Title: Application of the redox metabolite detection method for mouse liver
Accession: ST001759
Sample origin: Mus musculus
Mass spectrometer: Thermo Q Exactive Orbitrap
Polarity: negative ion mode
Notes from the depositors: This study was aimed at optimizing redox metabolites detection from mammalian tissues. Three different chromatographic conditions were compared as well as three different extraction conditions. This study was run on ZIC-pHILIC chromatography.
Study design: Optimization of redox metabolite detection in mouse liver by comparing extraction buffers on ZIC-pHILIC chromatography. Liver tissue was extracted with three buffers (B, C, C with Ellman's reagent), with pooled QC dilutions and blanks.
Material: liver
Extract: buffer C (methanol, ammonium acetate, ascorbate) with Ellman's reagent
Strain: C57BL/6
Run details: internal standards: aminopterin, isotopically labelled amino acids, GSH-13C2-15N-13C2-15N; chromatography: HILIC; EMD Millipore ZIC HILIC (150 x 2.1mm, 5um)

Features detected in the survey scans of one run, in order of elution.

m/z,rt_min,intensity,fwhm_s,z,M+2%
162.093,0.91,2.5e4,20,-,-
125.024,0.93,2.9e4,48,-,-
127.040,0.96,2.7e4,59,-,-
131.037,1.01,5.3e4,5,-,-
149.061,1.09,2.7e4,59,-,-
131.037,1.14,5.2e4,8,-,-
123.009,1.16,2.5e4,33,-,-
121.030,1.19,3.3e5,15,-,-
89.025,1.19,2.5e5,8,-,-
93.001,1.19,2.4e4,47,-,-
179.056,1.24,2.7e4,15,-,-
157.051,1.26,2.7e4,24,-,-
310.878,1.29,3.5e4,35,-,-
276.932,1.31,3.6e4,33,-,-
294.904,1.31,3.6e4,71,-,-
184.938,1.31,2.9e4,24,-,-
89.024,1.34,2.7e5,8,-,-
162.961,1.34,5.1e4,75,-,-
260.929,1.34,2.9e4,40,-,-
221.182,1.39,3.1e4,6,-,-
222.915,1.39,2.6e4,16,-,-
213.015,1.39,2.4e4,54,-,-
137.941,1.44,2.7e5,6,-,-
185.965,1.44,2.4e4,72,-,-
105.056,1.44,2.3e4,27,-,-
96.977,1.46,1.1e5,74,-,-
131.036,1.46,4.1e4,20,-,-
166.015,1.46,3.3e4,9,-,-
93.018,1.46,2.4e4,15,-,-
228.932,1.49,1.3e5,75,-,-
207.012,1.49,3.1e4,53,-,-
179.056,1.49,2.7e4,15,-,-
137.941,1.51,2.5e5,8,-,-
145.087,1.51,2.4e4,35,-,-
334.897,1.54,3.1e4,31,-,-
292.192,1.54,2.7e4,9,-,-
360.889,1.56,3.5e4,36,-,-
244.906,1.56,7.5e4,12,-,-
201.113,1.56,2.9e4,101,-,-
153.092,1.59,3.3e4,23,-,-
112.961,1.59,2.9e4,12,-,-
234.158,1.59,2.6e4,17,-,-
159.067,1.59,2.5e4,26,-,-
320.896,1.61,6.8e4,50,-,-
220.936,1.61,4.8e4,21,-,-
103.999,1.61,3.2e4,65,-,-
131.036,1.61,3.1e4,8,-,-
213.143,1.61,2.5e4,11,-,-
184.968,1.64,3.4e4,6,-,-
136.975,1.64,2.5e4,41,-,-
187.061,1.64,2.4e4,33,-,-
96.977,1.71,1.1e5,82,-,-
592.365,1.73,8.6e4,6,2,-
865.509,1.74,2.1e5,7,1,28
817.508,1.74,1.0e5,9,1,-
771.523,1.74,1.0e5,9,1,-
907.538,1.74,6.3e4,6,-,-
723.481,1.74,5.6e4,8,2,-
461.250,1.74,5.2e4,6,2,-
815.536,1.74,4.8e4,9,-,-
786.535,1.74,4.7e4,7,-,-
795.523,1.74,4.5e4,6,-,-
841.510,1.74,3.8e4,6,-,-
793.508,1.74,3.8e4,8,-,-
403.753,1.74,3.4e4,9,-,-
791.492,1.74,3.2e4,6,-,-
252.073,1.74,2.5e4,6,-,-
806.503,1.76,3.5e5,9,1,-
782.503,1.76,3.0e5,9,1,18
416.761,1.76,2.5e5,7,2,-
745.507,1.76,2.1e5,7,1,-
819.522,1.76,2.1e5,9,1,26
773.539,1.76,2.0e5,9,1,20
465.305,1.76,1.9e5,7,1,-
861.555,1.76,1.8e5,10,1,-
909.554,1.76,1.2e5,7,1,-
98.398,1.76,1.2e5,9,-,-
98.396,1.76,1.0e5,7,-,-
881.524,1.76,9.3e4,7,1,-
832.517,1.76,8.4e4,7,-,-
390.746,1.76,8.1e4,7,2,-
98.509,1.76,6.1e4,9,-,-
98.507,1.76,4.9e4,9,-,-
769.508,1.76,4.9e4,6,-,-
913.584,1.76,3.8e4,6,-,-
462.257,1.76,3.6e4,6,2,-
838.566,1.76,3.5e4,6,-,-
871.540,1.76,3.4e4,6,-,-
90.062,1.76,3.3e4,6,-,-
736.524,1.76,3.2e4,6,-,-
157.051,1.76,2.6e4,27,-,-
107.934,1.76,2.5e4,23,-,-
90.060,1.76,2.4e4,6,-,-
489.278,1.76,2.4e4,6,-,-
404.762,1.78,2.6e5,9,2,-
337.206,1.78,5.8e4,13,1,-
833.523,1.79,2.3e5,9,-,-
790.544,1.79,1.9e5,18,1,-
627.502,1.79,1.0e5,8,1,-
421.227,1.79,8.1e4,7,1,-
402.746,1.79,7.8e4,9,2,-
945.361,1.79,6.4e4,9,-,-
84.726,1.79,4.4e4,16,-,-
769.554,1.79,4.0e4,10,-,-
381.232,1.79,3.9e4,12,-,-
432.222,1.79,3.7e4,7,-,-
697.295,1.79,3.3e4,7,-,-
84.725,1.79,3.1e4,13,-,-
341.196,1.79,2.9e4,7,-,-
513.765,1.79,2.7e4,7,2,-
574.453,1.79,2.6e4,7,-,-
588.468,1.79,2.5e4,7,-,-
425.258,1.79,2.4e4,9,-,-
353.201,1.81,9.9e4,12,-,-
321.211,1.81,3.5e4,13,-,-
788.527,1.81,3.1e5,15,1,-
266.151,1.81,1.1e5,15,-,-
309.280,1.81,7.2e4,12,1,-
760.497,1.81,6.9e4,18,1,-
397.227,1.81,4.9e4,12,1,-
743.546,1.81,4.5e4,7,-,-
719.469,1.81,4.4e4,12,-,-
712.495,1.81,4.0e4,7,-,-
223.134,1.81,2.7e4,7,-,-
279.164,1.81,2.7e4,8,-,-
661.507,1.81,2.5e4,6,-,-
555.274,1.81,2.5e4,7,-,-
635.491,1.83,3.1e4,10,-,-
327.233,1.84,2.5e5,12,1,-
309.174,1.84,1.9e5,12,1,-
112.986,1.84,1.5e5,97,-,-
736.496,1.84,1.2e5,15,1,-
309.223,1.84,8.4e4,9,1,-
305.249,1.84,6.1e4,13,1,-
267.144,1.84,5.4e4,9,-,-
438.991,1.84,4.6e4,9,-,-
329.249,1.84,4.6e4,10,1,-
780.559,1.84,4.0e4,18,-,-
321.174,1.84,2.6e4,7,-,-
125.024,1.84,2.5e4,7,-,-
307.195,1.84,2.4e4,9,-,-
297.153,1.86,2.4e5,18,-,-
303.233,1.86,2.3e5,10,1,-
714.512,1.86,1.9e5,25,1,21
892.576,1.86,1.8e5,15,1,-
239.060,1.86,1.6e5,22,-,-
872.605,1.86,9.4e4,36,-,-
313.079,1.86,8.6e4,9,-,-
841.549,1.86,8.6e4,22,-,-
285.222,1.86,7.0e4,9,1,-
695.469,1.86,5.3e4,16,1,-
307.264,1.86,4.4e4,12,-,-
311.296,1.86,3.6e4,21,-,-
429.374,1.86,3.0e4,10,-,-
236.096,1.86,3.0e4,4,-,-
166.041,1.86,2.9e4,10,-,-
96.285,1.86,2.7e4,18,-,-
255.247,1.86,2.5e4,13,-,-
284.268,1.89,2.1e5,16,1,-
894.591,1.89,1.9e5,24,1,26
307.989,1.89,1.5e5,9,1,4
289.980,1.89,1.5e5,6,1,-
308.981,1.89,1.1e5,8,1,-
742.542,1.89,9.9e4,37,-,-
301.218,1.89,9.5e4,9,1,-
248.080,1.89,8.6e4,8,2,-
864.545,1.89,8.1e4,16,1,-
276.987,1.89,7.4e4,9,-,-
699.500,1.89,6.5e4,20,-,-
698.490,1.89,6.5e4,20,-,-
536.504,1.89,5.1e4,11,1,-
377.198,1.89,5.1e4,3,-,-
646.617,1.89,4.5e4,19,1,-
283.256,1.89,4.5e4,13,-,-
96.287,1.89,4.2e4,18,-,-
383.009,1.89,4.1e4,4,-,-
298.157,1.89,4.1e4,16,-,-
93.620,1.89,3.9e4,18,-,-
426.988,1.89,3.7e4,6,-,-
674.489,1.89,3.6e4,16,-,-
93.619,1.89,3.3e4,24,-,-
371.066,1.89,3.3e4,9,-,-
447.135,1.89,3.0e4,7,-,-
420.034,1.89,2.8e4,9,-,-
331.000,1.89,2.8e4,6,-,-
227.016,1.89,2.5e4,7,-,-
334.002,1.89,2.4e4,9,-,-
454.969,1.91,2.8e5,9,1,16
223.028,1.91,9.6e4,26,-,-
224.002,1.91,6.4e4,9,-,-
305.019,1.91,4.1e4,7,-,-
870.592,1.91,3.4e5,34,1,-
816.544,1.91,2.7e5,18,1,-
840.546,1.91,2.1e5,16,-,-
847.006,1.91,1.8e5,9,1,-
180.013,1.91,1.1e5,10,-,-
90.954,1.91,8.1e4,24,-,-
257.240,1.91,7.5e4,15,-,-
297.244,1.91,6.8e4,12,1,-
890.560,1.91,5.9e4,10,-,-
